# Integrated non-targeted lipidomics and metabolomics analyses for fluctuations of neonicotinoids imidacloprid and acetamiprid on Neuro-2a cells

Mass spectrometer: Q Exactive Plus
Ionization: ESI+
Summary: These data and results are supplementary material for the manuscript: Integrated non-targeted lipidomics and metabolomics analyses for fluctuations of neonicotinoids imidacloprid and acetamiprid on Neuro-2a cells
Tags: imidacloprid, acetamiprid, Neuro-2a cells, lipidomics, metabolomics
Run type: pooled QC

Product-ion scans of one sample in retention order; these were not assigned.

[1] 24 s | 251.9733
strong (>30%): 98.9847 206.9820 207.9834 208.9841
medium (5-30%): 116.9951 185.9404 193.0861 229.9286 251.9728
weak (<5%): 57.0707 59.0500 81.0706 83.0863 95.0860 104.1075 107.0860 109.1015 121.1014 135.1174 174.9926 183.9248 195.9246 211.9193 222.9610 223.9794 224.9274 224.9788 226.8937

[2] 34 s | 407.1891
strong (>30%): 90.9773 135.0031
medium (5-30%): 158.9642 204.9576 246.1195 263.1466 407.1914
weak (<5%): 57.9222 98.1064 133.9826 221.1234 264.1487 270.8735 271.0768 339.7898 355.8387 365.1679 390.1631

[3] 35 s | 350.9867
strong (>30%): 283.0701
medium (5-30%): 80.9485 90.9772 158.9642 284.0730
weak (<5%): 139.0156 186.9122

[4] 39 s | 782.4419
strong (>30%): 80.9485 196.8652 198.8625 254.8239 256.8210 258.8179
medium (5-30%): 82.9455 138.9064 140.9034 200.8592 312.7831 314.7798 316.7764 370.7413 372.7383 374.7352 430.6959 432.6955
weak (<5%): 260.8156 302.8293 318.7725 360.7880 376.7321 434.6921

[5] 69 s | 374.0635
strong (>30%): 91.0580 98.9847 287.0072 327.8186
medium (5-30%): 79.0098 92.0574 93.0547 174.9924 270.9297 285.0115 286.0102 288.0085 293.8575 300.8504 305.0176 323.8178 356.7721 371.1712

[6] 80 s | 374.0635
strong (>30%): 91.0580 98.9850 287.0062
medium (5-30%): 68.8933 68.8973 73.0478 93.0546 98.1051 105.0734 114.0740 174.9928 285.0113 286.0094 293.8584 300.8499 305.0163 323.8188 327.8183 356.7721
weak (<5%): 54.0811 73.0287 183.0177 191.9966 350.7618

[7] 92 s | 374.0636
strong (>30%): 68.8976 91.0580
medium (5-30%): 57.0709 73.0475 92.0573 93.0549 98.1035 98.1089 98.9849 102.1068 285.0115 287.0081 293.8584 300.8518 301.0589 305.0184 323.8192 327.8185
weak (<5%): 62.0097 71.0864 114.0740 315.7769 355.3985 356.7759 356.8704 357.0700 368.3002

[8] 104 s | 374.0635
strong (>30%): 91.0580
medium (5-30%): 92.0573 93.0547 98.1079 98.9846 147.0652 174.9933 285.0103 286.0085 287.0072 300.8507 305.0172 323.8200 327.8174 356.7753 357.0699
weak (<5%): 105.0719 112.9976 114.0733 176.9905 270.9787

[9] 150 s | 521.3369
strong (>30%): 102.0918 485.3590
medium (5-30%): 53.9292 184.1698 302.1965 486.3622
weak (<5%): 53.9264 54.0407 70.0659 72.0815 74.0608 84.0449 84.0814 86.0607 86.0970 102.0556 103.0952 113.0713 123.1171 128.1071 129.1023 130.0503 131.0818 167.0558 299.0620 300.0621 303.1982 424.3058

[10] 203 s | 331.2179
strong (>30%): 98.9847 331.2157
medium (5-30%): 72.0816 116.9951 140.0107 176.9892 180.1149 213.1020 271.1909 308.9012
weak (<5%): 58.0659 81.0705 83.0861 88.0764 90.0918 95.0860 98.1062 106.0864 109.1016 121.1014 123.1169 151.9838 174.9928 211.0783 211.0967 212.1006 270.2436 312.2893

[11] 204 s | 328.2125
strong (>30%): 98.9847 211.0968 328.2122
medium (5-30%): 116.9951 174.9926 212.1000 267.1593
weak (<5%): 57.0708 58.0660 71.0864 72.0816 81.0707 89.0604 95.0862 109.1018 140.0110 176.9896 229.1049 268.1633

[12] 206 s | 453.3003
strong (>30%): 294.2796 312.2899
medium (5-30%): 295.2833 313.2947 355.3342 373.3423
weak (<5%): 72.0816 87.0448 89.0603 95.0861 98.1050 99.0448 133.0863 135.0804 156.0777 199.1337 209.1644 210.1488 294.3146 354.2998 356.3363 374.3441 412.9796 435.3327

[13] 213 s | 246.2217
strong (>30%): 185.1539
medium (5-30%): 124.0872 186.1573 246.2216
weak (<5%): 81.0706 95.0862 97.1019 100.0762 106.0869 107.0858 121.1016 125.0963 224.9274

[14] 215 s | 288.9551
strong (>30%): 63.0004 64.9975 98.9847 125.0001 160.9767 162.9736 224.9661
medium (5-30%): 126.0035 161.9802 188.9894 225.9695 226.9630 288.9557
weak (<5%): 64.0038 66.0008 100.9889 106.0237 116.9951 127.0045 140.0109 143.0103 163.9769 164.9780 186.9927 222.9693 223.9726

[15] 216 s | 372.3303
strong (>30%): 310.2745 312.2900
medium (5-30%): 294.2797 311.2777
weak (<5%): 58.0660 76.0765 85.0893 129.0549

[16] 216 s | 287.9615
strong (>30%): 63.0004 64.9975 98.9847 125.0002 160.9767 162.9736 224.9661
medium (5-30%): 222.9691 226.9633
weak (<5%): 98.1048 116.9951 127.0050 161.9800 186.9924 188.9897 225.9694

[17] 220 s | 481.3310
strong (>30%): 322.3107 340.3213
medium (5-30%): 323.3141 341.3245 383.3637 401.3758
weak (<5%): 80.9488 83.0499 89.0604 95.0857 97.1014 98.1058 99.0445 133.0860 195.0426 331.1317 395.1028

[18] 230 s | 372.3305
strong (>30%): 310.2744 312.2899
medium (5-30%): 294.2796 311.2776 322.3109 340.3211
weak (<5%): 85.0893 129.0551 323.3160 353.3543

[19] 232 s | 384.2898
strong (>30%): 338.3054 340.3209
medium (5-30%): 283.1695 322.3105 339.3084 352.2851 367.3697
weak (<5%): 58.0646 81.0687 83.0845 84.0795 86.0952 95.0841 97.0998 100.0743 103.1214 109.0996 121.0992 284.1721 294.2794 323.3152 324.2529 324.2896 334.2732 336.2905 339.2343 353.2882 354.2992

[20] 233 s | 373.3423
strong (>30%): 311.2777 312.2899
medium (5-30%): 294.2795 313.2932
weak (<5%): 69.0646 102.0917 119.1183 268.0399 295.0861 295.2830 307.1590 310.2740 313.0966 323.3136 333.0657 341.3242 351.0769 369.1599 373.3424

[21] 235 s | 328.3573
strong (>30%): 328.3577
medium (5-30%): 98.9847
weak (<5%): 69.0707 95.0860 109.1015 116.9951 140.0109 174.9926 176.9895 268.2632

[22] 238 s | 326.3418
strong (>30%): 98.9847
medium (5-30%): 174.9924 326.3419
weak (<5%): 116.9950 140.0108

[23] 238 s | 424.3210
strong (>30%): 283.1696 378.2658
medium (5-30%): 86.0971 284.1729 339.2321 362.3034 377.2629 379.2686
weak (<5%): 57.0709 72.0818 81.0707 90.0921 95.0861 101.0602 102.0920 109.1017 121.1016 127.1120 149.0237 304.1939 315.1578 340.2367 362.2331 363.3055 380.2719 396.2762

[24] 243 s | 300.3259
strong (>30%): 268.2639 300.3273
medium (5-30%): 60.0817 269.2672 282.2796
weak (<5%): 57.0708 69.0707 71.0863 72.0816 83.0862 85.1018 97.1018 111.1173 239.2369 240.2409 270.2705 283.2821

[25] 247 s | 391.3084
strong (>30%): 149.0235 294.2794
medium (5-30%): 295.2828 330.2560
weak (<5%): 57.0708 71.0863 150.0269 167.0340 300.2300 331.2577 346.2358

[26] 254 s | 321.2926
strong (>30%): 282.3159
medium (5-30%): 283.3192 284.3225 321.2924

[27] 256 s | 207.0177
strong (>30%): 115.9645 133.9749 156.9909
medium (5-30%): 129.9801 147.9905 150.0269 165.9912 184.0019 189.1643 207.0177
weak (<5%): 81.0706 95.0862 109.1016 113.9640 116.0532 123.1172 131.9746 133.1015 134.9728 138.9803 140.9960 142.9753 147.1172 149.0237 151.9855 157.9931 171.0065 198.0177

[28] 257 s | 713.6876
strong (>30%): 296.2951
medium (5-30%): 297.2986 357.3474
weak (<5%): 69.0227 358.3517

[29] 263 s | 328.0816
strong (>30%): 98.9847 296.2951
medium (5-30%): 153.0701 174.9926 233.0365 251.0472 268.2653 297.2985 310.3105 328.0816
weak (<5%): 57.0708 69.0324 72.0817 81.0707 83.0864 95.0498 95.0856 109.1018 116.9953 123.1170 152.0624 171.0813 228.0932 229.1009 230.1051 234.0400 298.3013 311.3142

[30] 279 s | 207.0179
strong (>30%): 115.9644 133.9748 156.9908
medium (5-30%): 129.9800 147.9903 150.0269 165.9911 184.0018 207.0176
weak (<5%): 81.0705 95.0862 109.1015 113.9640 116.0532 116.9619 125.9727 131.9745 134.9711 138.9802 140.9957 142.9752 149.0235 149.0601 151.9854 157.9906 171.0064 185.0059 198.0175
